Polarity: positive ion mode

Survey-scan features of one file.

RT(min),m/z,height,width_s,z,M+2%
0.05,182.966,9.2e1,4,-,-
0.09,138.974,6.1e1,16,-,-
0.11,380.839,6.6e1,5,-,-
0.17,297.080,6.5e1,9,-,-
0.17,149.934,5.9e1,39,-,-
0.17,381.835,4.3e1,8,-,-
0.18,182.966,9.8e1,4,-,-
0.19,384.835,7.3e1,14,-,-
0.19,281.051,4.5e1,7,-,-
0.26,384.831,5.6e1,5,-,-
0.34,381.834,4.8e1,12,-,-
0.34,185.985,4.5e1,21,-,-
0.36,138.976,4.3e1,3,-,-
0.37,116.953,4.9e1,15,-,-
0.38,177.053,4.2e1,23,-,-
0.39,384.840,6.2e1,6,-,-
0.40,380.836,7.1e1,28,-,-
0.41,382.834,6.9e1,13,-,-
0.41,384.835,5.6e1,6,-,-
0.46,386.838,5.2e1,4,-,-
0.47,142.989,9.8e1,21,-,-
0.48,281.048,5.4e1,28,-,-
0.48,385.833,4.5e1,18,-,-
0.51,142.960,4.6e1,17,-,-
0.52,116.954,5.0e1,11,-,-
0.54,297.078,7.8e1,23,-,-
0.54,117.959,7.7e1,12,-,-
0.55,384.833,5.8e1,11,-,-
0.57,382.837,7.0e1,10,-,-
0.57,149.931,6.4e1,18,-,-
0.57,382.831,5.8e1,4,-,-
0.60,386.835,4.6e1,7,-,-
0.61,385.838,4.8e1,8,-,-
0.62,140.951,5.8e1,19,-,-
0.63,381.836,4.4e1,11,-,-
0.65,380.841,6.4e1,4,-,-
0.65,383.835,5.4e1,7,-,-
0.69,255.936,6.7e1,5,-,-
0.70,413.862,7.3e1,5,-,-
0.71,401.896,1.1e2,4,-,-
0.71,130.966,1.0e2,6,-,-
0.71,641.875,6.8e1,3,-,-
0.72,544.838,1.4e2,3,-,-
0.72,432.850,1.2e2,5,-,-
0.72,415.874,1.1e2,5,-,-
0.72,185.962,1.0e2,5,-,-
0.72,284.920,8.8e1,3,-,-
0.72,268.945,7.8e1,5,-,-
0.72,614.830,7.4e1,3,-,-
0.72,758.778,6.9e1,3,-,-
0.72,634.808,4.8e1,2,-,-
0.72,794.758,4.8e1,3,-,-
0.73,399.899,1.8e2,4,-,-
0.73,201.972,1.7e2,5,-,-
0.73,243.013,1.7e2,4,-,-
0.73,643.838,1.3e2,3,-,-
0.73,816.763,9.7e1,3,-,-
0.73,673.814,9.4e1,4,-,-
0.73,427.894,9.3e1,5,-,-
0.73,383.921,9.1e1,5,-,-
0.73,514.874,7.9e1,5,-,-
0.73,747.780,7.4e1,3,-,-
0.73,513.875,7.2e1,4,-,-
0.73,810.751,7.0e1,3,-,-
0.73,748.778,6.9e1,3,-,-
0.73,785.772,6.1e1,3,-,-
0.73,812.752,6.0e1,4,-,-
0.73,824.744,5.9e1,4,-,-
0.73,615.826,5.8e1,4,-,-
0.73,153.033,5.6e1,5,-,-
0.73,300.896,5.4e1,3,-,-
0.73,717.781,5.2e1,4,-,-
0.73,733.780,5.2e1,3,-,-
0.73,502.855,5.1e1,4,-,-
0.73,683.801,4.7e1,4,-,-
0.73,878.733,4.5e1,3,-,-
0.74,642.841,1.8e2,4,-,-
0.74,129.033,1.6e2,4,-,-
0.74,644.828,1.5e2,3,-,-
0.74,674.802,1.4e2,4,1,-
0.74,462.840,1.4e2,4,-,-
0.74,382.921,1.3e2,5,-,-
0.74,313.916,1.3e2,5,-,-
0.74,314.912,1.3e2,3,-,-
0.74,671.821,1.2e2,4,-,-
0.74,689.796,1.2e2,4,-,-
0.74,512.878,1.1e2,4,-,-
0.74,818.756,8.8e1,3,-,-
0.74,790.763,8.6e1,3,-,-
0.74,789.760,8.1e1,3,-,-
0.74,706.780,7.9e1,4,-,-
0.74,776.760,7.5e1,2,-,-
0.74,691.789,7.3e1,4,-,-
0.74,110.766,7.1e1,4,-,-
0.74,244.004,7.0e1,4,-,-
0.74,608.825,7.0e1,3,-,-
0.74,760.774,6.8e1,4,-,-
0.74,726.780,6.7e1,3,-,-
0.74,110.678,6.7e1,4,-,-
0.74,199.278,6.6e1,2,-,-
0.74,515.858,6.5e1,3,-,-
0.74,795.765,6.2e1,4,-,-
0.74,637.803,6.2e1,4,-,-
0.74,258.992,6.1e1,3,-,-
0.74,769.761,6.1e1,4,-,-
0.74,905.726,5.8e1,3,-,-
0.74,348.863,5.7e1,4,-,-
0.74,868.739,5.7e1,3,-,-
0.74,625.808,5.7e1,4,-,-
0.74,145.018,5.6e1,5,-,-
0.74,925.726,5.6e1,3,-,-
0.74,577.818,5.4e1,4,-,-
0.74,684.801,5.4e1,4,-,-
0.74,956.701,5.3e1,3,-,-
0.74,746.279,5.2e1,2,-,-
0.74,700.783,4.4e1,4,-,-
0.74,718.767,1.8e2,4,1,40
0.74,202.968,1.7e2,5,-,-
0.74,672.823,1.6e2,4,-,-
0.74,670.823,1.6e2,4,-,-
0.74,704.791,1.6e2,4,-,-
0.74,656.842,1.2e2,4,-,-
0.74,428.891,1.1e2,4,-,-
0.74,540.865,1.1e2,4,-,-
0.74,655.837,1.1e2,3,-,-
0.74,430.861,1.0e2,3,-,-
0.74,170.066,9.7e1,5,-,-
0.74,545.841,8.8e1,4,-,-
0.74,542.863,8.8e1,2,1,-
0.74,817.755,8.6e1,4,-,-
0.74,632.801,8.5e1,5,-,-
0.74,705.783,8.4e1,4,-,-
0.74,775.766,8.3e1,4,-,-
0.74,819.744,8.1e1,5,1,-
0.74,746.778,7.7e1,3,-,-
0.74,730.794,7.1e1,3,-,-
0.74,152.037,7.1e1,5,-,-
0.74,888.741,7.0e1,3,-,-
0.74,768.766,6.9e1,3,-,-
0.74,738.779,6.7e1,3,-,-
0.74,623.812,6.7e1,3,-,-
0.74,617.813,6.6e1,4,-,-
0.74,918.724,6.2e1,2,-,-
0.74,961.711,5.9e1,3,-,-
0.74,874.742,5.9e1,4,-,-
0.74,668.795,5.8e1,4,-,-
0.74,861.738,5.6e1,3,-,-
0.74,100.028,5.6e1,4,-,-
0.74,876.730,5.4e1,3,-,-
0.74,723.776,5.4e1,4,-,-
0.74,853.734,5.0e1,4,-,-
0.74,964.699,5.0e1,4,-,-
0.74,245.014,4.8e1,4,-,-
0.74,601.828,4.6e1,4,-,-
0.75,606.827,1.3e2,3,-,-
0.75,576.823,1.1e2,4,-,-
0.75,832.746,1.1e2,4,-,-
0.75,546.832,1.1e2,5,-,-
0.75,592.809,1.1e2,4,-,-
0.75,215.919,9.8e1,5,-,-
0.75,446.859,9.3e1,4,-,-
0.75,616.824,8.7e1,3,-,-
0.75,478.821,8.3e1,4,-,-
0.75,126.992,7.3e1,4,-,-
0.75,806.747,6.7e1,3,-,-
0.75,875.733,6.0e1,4,-,-
0.75,286.917,5.9e1,5,-,-
0.75,695.792,5.9e1,4,-,-
0.75,884.734,5.8e1,4,-,-
0.75,873.734,4.1e1,3,-,-
0.76,129.140,7.5e1,3,-,-
0.77,448.830,1.2e2,5,-,-
0.79,518.801,1.8e2,2,-,-
0.79,552.756,1.4e2,3,-,-
0.80,794.627,1.6e2,3,-,-
0.80,824.631,1.6e2,2,-,-
0.80,1010.544,1.1e2,3,-,-
0.80,970.551,1.1e2,2,-,-
0.80,1256.444,7.5e1,3,-,-
0.80,1416.370,6.5e1,3,-,-
0.80,1094.505,8.4e1,2,-,-
0.80,1096.525,6.7e1,4,-,-
0.82,222.026,1.7e2,2,-,-
0.83,830.600,1.4e2,5,-,-
0.83,279.044,9.6e1,4,-,-
0.84,104.402,1.3e2,2,-,-
0.85,105.110,1.9e2,5,-,-
0.85,120.064,1.3e2,11,-,-
0.85,102.054,1.2e2,9,-,-
0.85,515.688,1.0e2,4,-,-
0.85,270.198,9.8e1,4,-,-
0.85,627.769,8.9e1,4,-,-
0.85,324.918,8.0e1,4,-,-
0.85,382.959,7.4e1,4,-,-
0.85,414.742,7.0e1,4,-,-
0.85,186.014,6.6e1,4,-,-
0.85,712.739,5.9e1,4,-,-
0.85,483.908,5.8e1,2,-,-
0.85,733.768,4.9e1,3,-,-
0.85,463.831,4.3e1,3,-,-
0.85,214.055,1.4e2,3,-,-
0.85,249.034,1.0e2,8,-,-
0.85,526.814,8.6e1,3,-,-
0.85,829.676,6.7e1,4,-,-
0.85,159.074,6.5e1,7,-,-
0.85,203.050,6.4e1,4,-,-
0.85,510.830,6.1e1,4,-,-
0.85,176.102,5.8e1,9,-,-
0.85,221.019,4.8e1,4,-,-
0.85,409.882,4.7e1,3,-,-
0.86,281.047,4.2e1,6,-,-
0.88,556.062,7.5e1,3,-,-
0.89,138.054,5.0e1,8,-,-
0.90,302.020,6.9e1,3,-,-
0.91,644.066,1.0e2,3,-,-
0.91,247.042,1.1e2,5,-,-
0.91,106.049,4.9e1,10,-,-
0.92,988.971,1.7e2,5,-,-
0.92,545.120,1.4e2,6,-,-
0.92,990.960,9.9e1,4,-,-
0.92,856.077,9.0e1,5,-,-
0.92,1018.122,8.6e1,4,-,-
0.92,527.141,8.0e1,4,-,-
0.92,623.055,5.9e1,6,-,-
0.92,922.011,5.5e1,2,-,-
0.92,476.156,5.2e1,2,-,-
0.92,498.991,4.2e1,9,-,-
0.92,624.066,4.1e1,5,-,-
0.93,517.956,1.4e2,3,-,-
0.93,337.083,1.3e2,4,-,-
0.93,974.968,8.7e1,6,-,-
0.93,499.109,6.4e1,6,-,-
0.93,377.041,6.3e1,6,-,-
0.93,632.000,4.1e1,6,-,-
0.94,230.988,1.3e2,5,-,-
0.94,410.064,9.0e1,4,-,-
0.94,938.013,9.0e1,6,1,-
0.94,399.049,8.2e1,6,-,-
0.94,515.090,6.4e1,5,-,-
0.94,871.044,5.3e1,6,-,-
0.94,841.066,5.0e1,5,-,-
0.95,177.038,1.8e2,6,-,-
0.95,141.016,1.2e2,7,-,-
0.95,179.047,8.7e1,6,-,-
0.95,189.036,6.4e1,7,-,-
0.95,233.056,4.2e1,5,-,-
0.96,118.085,1.8e2,4,-,-
0.96,746.138,6.9e1,5,-,-
0.96,460.193,6.9e1,2,-,-
0.96,683.136,5.7e1,6,-,-
0.96,304.147,4.8e1,5,-,-
0.96,372.107,4.4e1,3,-,-
0.97,557.108,1.7e2,3,-,-
0.97,586.103,1.7e2,6,-,-
0.97,555.122,1.5e2,4,-,-
0.97,665.167,1.1e2,3,-,-
0.97,652.218,1.0e2,7,1,-
0.97,897.066,9.1e1,3,-,-
0.97,921.011,9.1e1,5,1,-
0.97,684.066,7.6e1,7,-,-
0.97,1390.028,7.0e1,3,-,-
0.97,340.079,6.5e1,4,-,-
0.97,652.039,6.2e1,6,-,-
0.97,640.068,6.0e1,5,-,-
0.97,957.975,5.8e1,2,-,-
0.97,1374.057,5.7e1,3,-,-
0.97,491.149,5.5e1,4,-,-
0.97,735.007,5.2e1,3,-,-
0.97,610.018,4.9e1,7,-,-
0.97,790.102,4.5e1,4,-,-
0.97,960.964,4.5e1,7,-,-
0.97,1064.054,4.5e1,4,-,-
0.97,720.027,4.3e1,5,-,-
0.98,553.110,1.8e2,3,-,-
0.98,804.128,1.8e2,6,1,-
0.98,833.091,1.7e2,4,-,-
0.98,438.050,1.6e2,3,-,-
0.98,795.134,1.6e2,3,-,-
0.98,584.118,1.5e2,6,-,-
0.98,956.954,1.5e2,3,-,-
0.98,505.146,1.5e2,4,-,-
0.98,571.085,1.4e2,6,-,-
0.98,700.040,1.4e2,8,-,-
0.98,899.046,1.1e2,6,1,38
0.98,182.029,1.0e2,7,-,-
0.98,897.054,9.5e1,4,-,-
0.98,380.074,9.3e1,7,-,-
0.98,132.046,9.3e1,6,-,-
0.98,681.135,9.2e1,5,-,-
0.98,664.108,9.2e1,7,-,-
0.98,348.066,8.7e1,4,-,-
0.98,473.156,8.4e1,2,-,-
0.98,656.054,8.2e1,6,-,-
0.98,462.177,8.2e1,6,-,-
0.98,504.161,8.0e1,6,-,-
0.98,822.085,7.5e1,5,-,-
0.98,980.161,7.4e1,5,-,-
0.98,929.006,7.3e1,5,-,-
0.98,128.051,6.7e1,6,-,-
0.98,998.138,6.6e1,5,-,-
0.98,781.121,6.2e1,3,-,-
0.98,330.111,5.7e1,4,-,-
0.98,613.138,5.5e1,5,-,-
0.98,875.092,5.5e1,2,-,-
0.98,1372.071,5.4e1,3,-,-
0.98,1388.056,5.2e1,4,-,-
0.98,1403.012,5.0e1,2,-,-
0.98,788.113,4.9e1,3,-,-
0.98,996.132,4.8e1,5,-,-
0.98,573.090,4.7e1,4,-,-
0.98,118.032,4.6e1,7,-,-
0.98,1405.031,4.3e1,3,-,-
0.99,966.973,1.7e2,6,1,-
0.99,482.098,1.7e2,7,1,-
0.99,972.967,1.7e2,5,1,-
0.99,244.089,1.5e2,7,-,-
0.99,490.165,1.4e2,7,-,-
0.99,344.079,1.0e2,6,-,-
0.99,233.997,9.4e1,5,-,-
0.99,325.074,9.2e1,7,-,-
0.99,822.070,8.8e1,5,-,-
0.99,332.129,7.7e1,7,-,-
0.99,1078.063,6.7e1,5,-,-
0.99,718.019,6.1e1,7,-,-
0.99,583.202,6.1e1,2,-,-
0.99,1388.038,5.8e1,4,-,-
0.99,1406.008,5.4e1,3,-,-
0.99,965.968,5.2e1,4,-,-
0.99,131.038,5.1e1,11,-,-
0.99,330.116,4.9e1,5,-,-
0.99,940.965,4.8e1,4,-,-
0.99,824.052,4.2e1,4,-,-
1.00,491.967,1.8e2,8,1,-
1.00,704.036,8.9e1,6,-,-
1.00,702.036,7.6e1,6,-,-
1.00,594.058,7.1e1,7,-,-
1.00,851.063,6.4e1,4,-,-
1.00,917.002,6.2e1,5,-,-
1.00,275.996,6.1e1,6,-,-
1.00,706.017,6.1e1,3,-,-
1.01,668.024,7.7e1,5,-,-
1.01,184.017,6.1e1,4,-,-
1.01,414.013,5.2e1,9,-,-
1.01,496.979,7.0e1,7,-,-
1.01,594.068,5.8e1,4,-,-
1.01,304.147,4.2e1,12,-,-
1.02,591.066,9.2e1,4,-,-
1.03,178.035,6.1e1,11,-,-
1.03,627.990,5.9e1,10,-,-
1.03,215.010,4.8e1,4,-,-
1.04,429.004,4.8e1,4,-,-
1.04,593.055,4.4e1,5,-,-
1.04,452.990,4.3e1,7,-,-
1.05,230.985,1.8e2,12,-,-
1.05,411.006,4.8e1,7,-,-
1.05,384.977,4.3e1,4,-,-
1.06,289.977,6.8e1,10,-,-
1.06,454.991,6.7e1,8,-,-
1.06,186.977,4.3e1,3,-,-
1.07,289.973,7.4e1,5,-,-
1.08,201.967,5.5e1,3,-,-
1.08,227.980,5.1e1,5,-,-
1.09,101.966,4.8e1,4,-,-
1.10,533.057,8.0e1,9,-,-
1.10,187.978,4.5e1,5,-,-
1.11,157.012,4.5e1,14,-,-
1.12,271.966,9.4e1,9,-,-
1.12,297.078,5.8e1,16,-,-
1.13,140.992,9.2e1,4,-,-
1.13,382.971,8.4e1,8,-,-
1.13,494.977,4.3e1,4,-,-
1.14,250.965,1.0e2,10,-,-
1.14,140.995,8.9e1,9,-,-
1.15,238.946,7.6e1,7,-,-
1.15,452.845,6.4e1,8,-,-
1.15,169.974,5.5e1,7,-,-
1.15,157.010,4.9e1,9,-,-
1.15,357.955,4.5e1,9,-,-
1.15,131.032,4.1e1,5,-,-
1.16,233.965,1.4e2,10,-,-
1.16,277.967,1.1e2,7,-,-
1.16,398.984,9.5e1,6,-,-
1.16,336.967,5.5e1,7,-,-
1.16,335.971,4.8e1,8,-,-
1.17,229.967,1.6e2,9,-,-
1.17,396.986,1.6e2,9,-,-
1.17,291.013,6.9e1,6,-,-
1.17,190.950,6.5e1,11,-,-
1.17,317.967,5.8e1,5,-,-
1.17,336.962,5.3e1,4,-,-
1.18,321.958,6.8e1,4,-,-
1.18,172.974,5.3e1,16,-,-
1.18,450.844,5.1e1,7,-,-
1.18,175.018,5.0e1,10,-,-
1.18,454.851,4.7e1,7,-,-
1.18,448.848,4.2e1,5,-,-
1.18,236.951,1.6e2,9,-,-
1.18,364.969,8.8e1,9,1,-
1.20,368.970,6.4e1,4,-,-
1.20,185.975,5.0e1,4,-,-
